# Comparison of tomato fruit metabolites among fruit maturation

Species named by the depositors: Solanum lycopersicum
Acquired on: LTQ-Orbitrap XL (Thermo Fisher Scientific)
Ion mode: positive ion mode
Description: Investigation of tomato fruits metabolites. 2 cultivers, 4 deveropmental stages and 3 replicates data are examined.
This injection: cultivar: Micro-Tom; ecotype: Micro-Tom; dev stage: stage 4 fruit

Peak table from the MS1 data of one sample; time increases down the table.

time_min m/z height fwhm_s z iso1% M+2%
14.31 387.201 4.7e4 14 - - -
14.35 445.134 1.2e5 12 1 16 -
14.35 586.270 4.6e4 12 - - -
14.35 349.186 3.4e4 12 - - -
14.38 243.123 2.2e5 15 1 14 -
14.38 366.212 9.4e4 13 1 18 -
14.38 225.112 9.0e4 15 - - -
14.38 394.243 6.4e4 13 1 18 -
14.38 187.133 5.8e4 12 - - -
14.38 207.102 4.8e4 15 - - -
14.38 556.204 4.7e4 12 - - -
14.38 369.118 4.5e4 13 - - -
14.38 405.175 3.5e4 13 - - -
14.44 778.277 1.0e5 8 1 26 -
14.44 444.244 9.4e4 12 - - -
14.44 582.276 8.5e4 25 1 31 -
14.44 858.266 7.1e4 14 1 44 -
14.44 125.986 6.1e4 80 - - -
14.44 336.202 3.8e4 222 - - -
14.44 613.176 3.7e4 10 - - -
14.48 384.223 1.0e5 12 1 19 -
14.48 605.237 6.4e4 12 1 33 -
14.48 205.143 4.8e4 12 - - -
14.48 599.197 4.0e4 12 - - -
14.48 334.222 3.9e4 217 - - -
14.51 682.255 3.8e4 10 - - -
14.51 339.071 3.6e4 12 - - -
14.54 505.134 6.2e4 12 - - -
14.54 684.213 4.7e4 10 - - -
14.54 487.123 4.4e4 10 - - -
14.54 420.259 3.6e4 148 - - -
14.57 476.306 7.1e4 10 - - -
14.57 147.031 5.7e4 409 - - -
14.57 390.249 3.5e4 235 - - -
14.61 430.255 1.0e5 14 1 24 -
14.61 679.187 8.3e4 10 - - -
14.61 1003.293 7.9e4 10 1 44 -
14.61 702.297 6.9e4 14 1 44 -
14.61 332.207 4.0e4 235 - - -
14.61 589.249 3.8e4 10 - - -
14.64 644.218 2.5e5 12 1 31 -
14.64 364.197 1.5e5 16 1 20 -
14.64 490.228 8.6e4 14 1 30 -
14.64 629.256 8.5e4 14 1 41 -
14.64 473.202 8.2e4 12 1 21 -
14.64 185.117 5.3e4 22 - - -
14.64 167.107 4.8e4 24 - - -
14.64 392.228 3.7e4 53 - - -
14.64 465.139 3.5e4 14 - - -
14.64 542.244 3.5e4 10 - - -
14.67 643.272 5.5e4 10 - - -
14.71 195.088 2.6e5 43 - - -
14.71 742.212 1.2e5 14 1 33 -
14.71 479.202 4.6e4 12 - - -
14.71 179.183 3.4e4 16 - - -
14.74 473.213 4.8e4 12 - - -
14.74 760.323 3.9e4 10 - - -
14.74 302.232 3.7e4 12 - - -
14.77 630.203 5.6e4 12 - - -
14.77 378.176 4.0e4 14 - - -
14.77 348.202 3.5e4 129 - - -
14.81 700.281 5.8e4 12 1 35 -
14.81 376.233 4.2e4 220 - - -
14.84 492.244 6.8e4 14 1 19 -
14.87 354.176 1.1e5 20 1 15 -
14.87 858.267 5.0e4 20 1 45 -
14.87 364.233 4.7e4 219 - - -
14.87 626.229 3.8e4 10 - - -
14.87 404.264 3.5e4 217 - - -
14.90 556.239 5.2e4 12 - - -
14.90 318.191 5.0e4 145 1 23 -
14.90 1146.754 4.3e4 177 - - -
14.94 482.259 1.1e5 14 1 26 -
14.94 465.233 5.3e4 10 - - -
14.97 679.187 2.2e5 12 1 34 -
14.97 841.240 2.0e5 16 1 33 10
14.97 540.016 7.9e4 8 - - -
14.97 728.297 7.7e4 22 1 35 39
14.97 447.222 6.8e4 10 - - -
15.00 195.088 2.7e5 64 - - -
15.00 352.233 4.1e4 235 - - -
15.00 539.766 3.7e4 16 - - -
15.03 510.218 3.8e4 12 - - -
15.07 462.176 1.1e5 10 1 21 -
15.07 657.252 6.1e4 10 1 33 -
15.07 465.281 5.7e4 37 1 34 -
15.07 167.013 5.7e4 80 - - -
15.07 282.112 5.1e4 12 - - -
15.07 215.128 4.3e4 120 - - -
15.10 294.134 4.5e4 14 - - -
15.10 327.297 3.5e4 16 - - -
15.13 700.281 5.7e4 12 - - -
15.13 527.233 4.4e4 12 - - -
15.13 859.214 4.1e4 10 - - -
15.20 773.214 5.2e4 11 - - -
15.23 225.149 2.4e5 11 1 13 -
15.23 455.191 2.0e5 11 1 26 -
15.23 207.138 9.6e4 11 - - -
15.23 437.180 6.0e4 11 - - -
15.23 527.121 5.0e4 11 - - -
15.23 518.259 4.7e4 15 - - -
15.23 249.060 3.5e4 13 - - -
15.26 495.184 5.2e4 11 1 28 -
15.26 825.245 4.9e4 11 1 50 -
15.26 905.256 4.2e4 9 1 33 -
15.26 237.087 3.4e4 34 - - -
15.29 163.075 3.4e4 12 - - -
15.32 378.176 2.6e5 12 1 16 -
15.32 361.149 2.6e5 12 1 18 -
15.32 199.096 1.4e5 14 1 10 -
15.32 414.233 1.3e5 10 1 20 -
15.32 254.102 8.7e4 16 - - -
15.32 181.086 5.1e4 12 - - -
15.32 223.118 4.8e4 16 - - -
15.32 595.166 4.5e4 12 - - -
15.32 161.044 4.5e4 16 - - -
15.35 214.180 2.4e5 13 1 13 -
15.35 304.248 3.5e4 11 - - -
15.35 459.216 3.4e4 36 - - -
15.40 212.164 8.1e4 11 - - -
15.40 198.779 3.5e4 73 - - -
15.40 303.090 3.4e4 13 - - -
15.43 581.188 1.2e5 13 1 35 -
15.43 899.371 4.4e4 14 1 69 -
15.43 185.539 3.8e4 8 - - -
15.43 390.014 3.7e4 13 - - -
15.45 308.124 2.7e5 13 1 13 -
15.45 245.092 1.7e5 14 1 16 -
15.45 313.079 6.6e4 16 - - -
15.45 130.065 5.1e4 16 - - -
15.45 188.071 4.7e4 16 - - -
15.45 598.214 4.7e4 9 - - -
15.45 355.068 4.2e4 14 - - -
15.45 295.092 4.2e4 28 - - -
15.47 336.155 6.7e4 11 - - -
15.47 292.095 4.9e4 13 - - -
15.47 524.072 4.0e4 11 - - -
15.47 525.081 4.0e4 11 - - -
15.50 303.050 1.3e5 9 - - -
15.50 291.091 7.6e4 11 - - -
15.50 291.104 5.4e4 14 - - -
15.53 630.277 6.9e4 11 1 32 -
15.53 435.128 6.4e4 14 1 23 -
15.53 212.092 5.5e4 32 - - -
15.53 235.185 4.8e4 56 - - -
15.53 235.175 4.5e4 46 - - -
15.53 325.113 4.2e4 34 - - -
15.56 163.060 2.5e5 16 1 7 -
15.56 204.087 1.6e5 16 1 12 -
15.56 130.050 1.4e5 16 - - -
15.56 368.228 7.4e4 13 1 21 -
15.56 248.113 3.6e4 16 - - -
15.56 200.044 3.5e4 32 - - -
15.56 189.149 3.5e4 12 - - -
15.56 198.782 3.4e4 11 - - -
15.58 730.292 3.0e5 10 1 35 6
15.58 230.102 1.5e5 16 1 10 -
15.58 760.302 1.0e5 10 1 39 -
15.58 163.133 7.9e4 43 - - -
15.58 130.526 4.8e4 16 - - -
15.58 166.086 4.3e4 14 - - -
15.58 128.071 3.8e4 34 - - -
15.58 505.155 3.5e4 10 - - -
15.61 455.191 1.0e5 12 1 28 -
15.61 207.138 9.1e4 12 - - -
15.61 238.071 7.5e4 14 - - -
15.61 615.192 4.5e4 10 1 37 -
15.61 153.127 3.9e4 23 - - -
15.64 320.186 7.0e4 11 - - -
15.64 520.333 6.0e4 11 - - -
15.64 516.229 3.5e4 17 - - -
15.67 414.233 1.2e5 12 1 20 -
15.70 642.149 1.6e5 11 1 25 -
15.73 364.197 2.5e5 14 1 19 -
15.73 598.271 2.2e5 13 1 21 -
15.73 347.170 1.4e5 11 1 15 -
15.73 185.117 1.2e5 13 - - -
15.73 167.107 8.8e4 14 - - -
15.73 329.159 7.5e4 13 - - -
15.73 652.281 4.6e4 13 1 33 -
15.73 198.780 3.4e4 18 - - -
15.76 371.206 1.2e5 13 1 18 -
15.76 612.250 7.5e4 15 1 32 -
15.76 209.154 4.5e4 15 - - -
15.76 121.101 3.8e4 21 - - -
15.79 399.140 1.0e5 15 1 18 -
15.79 378.176 8.5e4 13 - - -
15.85 122.027 1.2e5 13 - - -
15.85 153.018 6.6e4 13 - - -
15.88 464.249 3.5e4 13 - - -
15.91 495.233 3.8e4 11 - - -
15.94 424.218 9.2e4 13 1 19 -
15.94 642.277 4.4e4 13 - - -
15.97 261.171 1.6e5 13 1 14 -
15.97 540.244 1.4e5 11 1 28 -
15.97 219.102 7.6e4 11 - - -
15.97 245.138 7.4e4 17 - - -
15.97 523.217 7.1e4 10 - - -
16.00 195.088 2.6e5 14 - - -
16.00 894.151 6.5e4 12 1 76 19
16.00 237.112 5.1e4 13 - - -
16.00 312.123 4.3e4 10 - - -
16.00 694.234 3.8e4 10 - - -
16.00 566.244 3.8e4 15 - - -
16.00 163.039 3.7e4 11 - - -
16.04 661.176 9.2e4 11 1 29 -
16.04 492.186 6.8e4 10 1 27 -
16.04 596.291 3.9e4 21 - - -
16.07 434.202 4.5e4 21 - - -
16.07 231.050 4.4e4 15 - - -
16.07 623.315 4.3e4 14 2 53 -
16.10 319.139 8.5e4 14 1 16 -
16.10 584.234 8.2e4 14 1 27 -
16.10 380.192 3.8e4 12 - - -
16.10 430.243 3.5e4 16 - - -
16.13 413.217 6.4e4 15 - - -
16.17 360.108 6.2e4 12 - - -
16.17 132.004 4.4e4 78 - - -
16.17 638.265 3.7e4 11 - - -
16.23 227.164 4.9e4 24 - - -
16.23 463.153 4.4e4 8 - - -
16.26 550.177 2.5e5 13 1 23 -
16.26 468.244 3.7e4 11 - - -
16.29 414.233 1.8e5 11 1 16 -
16.29 432.186 5.3e4 13 - - -
16.29 235.185 5.0e4 9 - - -
16.29 201.149 4.6e4 13 - - -
16.29 219.050 4.0e4 11 - - -
16.32 380.228 7.8e4 13 1 17 -
16.32 408.259 7.1e4 15 1 17 -
16.32 191.183 4.2e4 13 - - -
16.32 842.271 3.6e4 9 - - -
16.39 738.282 1.3e5 11 1 38 -
16.39 462.176 5.6e4 11 - - -
16.39 352.175 4.6e4 13 - - -
16.39 334.165 3.5e4 13 - - -
16.42 566.244 8.3e4 11 1 26 -
16.42 661.176 7.9e4 11 1 34 -
16.45 265.143 2.9e5 15 - - -
16.45 622.307 1.8e5 11 2 60 -
16.45 770.432 8.2e4 11 1 44 -
16.45 638.320 5.0e4 9 2 69 -
16.45 702.297 3.6e4 11 - - -
16.48 289.071 1.3e5 13 1 17 -
16.48 689.335 1.1e5 11 1 27 -
16.48 380.191 8.0e4 15 1 19 -
16.48 280.995 4.2e4 90 - - -
16.48 510.218 4.1e4 11 - - -
16.48 201.112 4.1e4 42 - - -
16.48 468.150 3.9e4 11 - - -
16.51 506.223 2.9e5 11 1 21 -
16.51 446.181 2.1e5 11 1 21 -
16.57 597.181 1.3e5 14 1 31 -
16.57 327.312 3.9e4 23 - - -
16.60 303.050 2.1e5 10 1 14 -
16.60 465.103 6.4e4 10 - - -
16.60 481.110 4.6e4 10 - - -
16.60 765.185 4.0e4 10 1 37 -
16.60 597.145 3.6e4 8 - - -
16.62 564.359 5.0e4 10 - - -
16.62 400.244 4.6e4 14 - - -
16.62 743.227 4.5e4 10 - - -
16.62 399.064 3.7e4 7 - - -
16.65 557.132 6.1e4 12 1 31 -
16.65 574.159 4.3e4 10 - - -
16.65 269.199 3.8e4 12 - - -
16.68 427.196 3.0e5 12 1 22 -
16.68 247.133 2.3e5 12 1 18 -
16.68 250.191 8.7e4 14 - - -
16.68 449.178 5.6e4 12 - - -
16.68 266.147 5.1e4 10 - - -
16.71 371.206 3.0e5 12 1 21 -
16.71 550.286 1.7e5 12 1 29 -
16.71 209.154 1.1e5 12 - - -
16.71 472.254 8.4e4 10 1 29 -
16.71 191.143 5.2e4 12 - - -
16.74 148.638 2.5e5 13 - - -
16.74 704.341 7.1e4 8 2 75 -
16.74 151.112 5.2e4 12 - - -
16.74 426.233 4.5e4 13 - - -
16.74 146.165 4.5e4 10 - - -
16.74 694.234 4.0e4 10 1 31 -
16.77 296.270 1.6e5 15 1 19 -
16.77 303.090 7.6e4 13 - - -
16.77 788.297 6.0e4 12 1 43 -
16.77 140.125 5.8e4 13 - - -
16.77 149.140 4.2e4 15 - - -
16.82 535.275 4.4e4 12 - - -
16.85 273.076 1.7e5 29 1 16 -
16.85 348.186 1.6e5 11 2 39 -
16.85 194.081 9.8e4 110 - - -
16.88 598.271 6.3e4 13 - - -
16.88 460.218 3.7e4 12 - - -
16.88 348.274 3.5e4 10 - - -
16.90 325.113 2.6e5 12 1 12 -
16.90 533.775 1.7e5 11 2 47 -
16.90 428.176 7.5e4 9 3 53 -
16.90 452.749 6.3e4 9 2 30 -
16.90 934.501 4.7e4 21 - - -
16.90 223.118 4.0e4 84 - - -
16.93 614.802 1.3e5 9 2 55 -
16.93 641.257 1.2e5 12 2 110 -
16.93 625.792 9.8e4 12 2 71 -
16.93 636.784 9.8e4 9 2 61 -
16.93 656.778 7.3e4 9 2 50 -
16.93 1229.098 6.2e4 9 - - -
16.93 540.244 6.0e4 17 1 27 -
16.93 467.754 5.8e4 9 - - -
16.93 302.232 5.3e4 19 - - -
16.93 548.780 5.1e4 9 2 55 -
16.93 422.852 4.9e4 9 3 72 -
16.93 503.191 4.8e4 13 - - -
16.93 487.166 4.4e4 9 - - -
16.93 619.208 4.1e4 11 - - -
16.93 623.831 4.0e4 7 - - -
16.93 716.203 3.9e4 12 - - -
16.93 386.727 3.4e4 7 - - -
16.96 304.248 1.8e5 20 1 14 -
16.96 538.228 1.5e5 13 1 32 -
16.96 679.187 1.4e5 13 1 39 -
16.96 862.261 4.6e4 9 - - -
16.96 615.317 4.5e4 11 - - -
16.99 449.108 1.2e5 11 1 23 -
16.99 212.092 6.4e4 119 - - -
16.99 385.092 5.5e4 90 - - -
16.99 414.045 5.2e4 127 - - -
16.99 366.212 5.1e4 13 - - -
16.99 426.197 3.6e4 13 - - -
17.03 198.097 1.6e5 86 - - -
17.03 552.301 4.5e4 15 - - -
17.06 1160.403 5.6e4 11 1 46 -
17.06 272.186 5.1e4 23 - - -
17.09 542.288 4.5e4 9 2 57 -
17.09 550.213 3.6e4 11 - - -
17.15 275.187 1.9e5 12 1 17 -
17.15 730.292 1.0e5 11 1 34 -
17.15 434.238 9.1e4 23 1 17 -
17.18 1344.404 7.7e4 11 1 72 26
17.21 597.181 3.0e5 16 1 28 5
17.21 641.171 2.6e5 10 1 25 5
17.21 435.128 2.4e5 14 1 22 -
17.21 317.065 1.0e5 10 1 19 -
17.21 443.218 3.4e4 12 - - -
17.24 180.087 1.6e5 108 - - -
17.24 503.248 6.3e4 10 - - -
17.24 265.023 5.0e4 50 - - -
17.24 130.526 4.5e4 77 - - -
17.24 248.113 4.3e4 118 - - -
17.24 198.777 3.3e4 40 - - -
17.27 858.266 1.7e5 12 1 39 13
17.27 1123.678 5.2e4 48 - - -
17.27 236.092 4.3e4 98 - - -
17.29 204.087 1.7e5 106 - - -
17.29 462.176 7.9e4 10 - - -
17.29 841.240 7.7e4 12 1 47 -
17.32 600.265 9.9e4 12 1 28 -
17.32 161.044 4.3e4 110 - - -
17.32 413.217 4.1e4 12 - - -
17.32 200.044 3.7e4 90 - - -
17.35 238.071 8.5e4 86 - - -
17.35 419.191 4.3e4 12 - - -
17.35 151.039 3.5e4 77 - - -
17.38 700.208 1.7e5 10 1 31 -
17.38 401.181 1.1e5 13 1 24 -
17.38 249.060 6.7e4 10 - - -
17.38 521.129 6.4e4 12 - - -
17.38 135.117 5.7e4 15 - - -
17.40 580.159 2.0e5 13 1 23 -
17.40 383.170 6.7e4 12 - - -
17.40 628.298 5.6e4 10 - - -
17.43 828.256 6.7e4 10 - - -
17.46 254.102 1.1e5 118 - - -
17.46 109.028 5.5e4 118 - - -
17.49 568.239 1.0e5 10 1 27 -
17.49 752.422 7.6e4 10 1 35 -
17.49 613.301 6.7e4 10 2 70 -
17.49 696.213 6.0e4 13 1 34 -
17.52 470.259 1.2e5 11 1 21 -
17.52 730.219 1.1e5 8 1 30 -
17.52 1208.570 3.9e4 8 - - -
17.52 608.385 3.7e4 9 - - -
17.57 633.142 8.7e4 18 1 36 -
17.57 415.089 7.8e4 18 2 37 -
17.57 146.053 4.9e4 118 - - -
17.57 1086.345 3.4e4 7 - - -
17.57 458.259 3.4e4 12 - - -
17.59 611.196 1.0e5 13 1 29 -
17.59 611.116 9.0e4 10 1 31 -
17.59 655.125 8.7e4 18 - - -
17.59 466.192 4.8e4 13 - - -
17.59 423.075 4.1e4 16 - - -
17.59 635.119 4.0e4 15 - - -
17.59 844.136 4.0e4 20 1 62 -
17.59 450.111 3.9e4 15 - - -
17.59 317.068 3.7e4 22 - - -
17.61 611.176 2.9e5 13 - - -
17.61 1209.351 1.0e5 10 1 57 22
17.61 611.203 8.7e4 12 1 34 -
17.61 198.780 4.4e4 25 - - -
17.61 333.545 3.8e4 13 - - -
